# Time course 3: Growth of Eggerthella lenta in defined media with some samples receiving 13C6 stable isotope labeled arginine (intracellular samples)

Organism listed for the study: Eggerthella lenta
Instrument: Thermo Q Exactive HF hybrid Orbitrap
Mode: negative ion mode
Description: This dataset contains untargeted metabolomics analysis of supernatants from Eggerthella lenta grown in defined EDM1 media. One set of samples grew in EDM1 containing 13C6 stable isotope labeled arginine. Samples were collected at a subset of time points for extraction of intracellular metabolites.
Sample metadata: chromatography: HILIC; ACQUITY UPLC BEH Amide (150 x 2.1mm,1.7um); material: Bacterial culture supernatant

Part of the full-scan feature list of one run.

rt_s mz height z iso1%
242 215.8862 1.4e4 - -
242 163.9083 1.3e4 - -
243 89.0405 1.5e4 - -
243 218.0130 3.2e4 - -
243 238.8584 2.7e4 - -
243 145.0508 2.3e4 - -
243 91.0002 1.8e4 - -
243 89.0396 1.7e4 - -
243 71.0139 1.4e4 - -
244 197.9633 4.5e4 - -
245 201.8023 1.5e4 - -
246 265.8774 7.5e4 - -
246 325.1845 3.6e4 - -
246 228.9937 2.1e4 - -
246 114.9898 2.0e4 - -
246 166.8333 1.6e4 - -
246 144.9594 1.4e4 - -
246 140.9862 7.0e4 - -
246 319.8276 1.4e4 - -
248 116.9286 2.2e5 - -
248 78.9189 1.1e5 - -
248 294.8967 1.6e4 - -
249 100.9610 2.5e4 - -
249 78.9189 2.4e5 - -
249 291.2002 1.9e4 - -
250 111.0200 1.8e5 - -
250 237.9306 1.4e4 - -
251 320.0738 5.3e4 - -
251 239.7605 4.6e4 - -
251 163.8972 3.7e4 - -
251 257.0781 3.3e4 - -
251 311.8249 1.9e4 - -
251 210.7837 1.9e4 - -
251 361.7810 1.7e4 - -
251 124.9243 1.4e4 - -
252 299.7719 9.7e4 - -
252 241.7581 8.3e4 - -
252 208.0576 7.7e4 - -
252 303.7666 6.8e4 - -
252 243.7553 6.0e4 - -
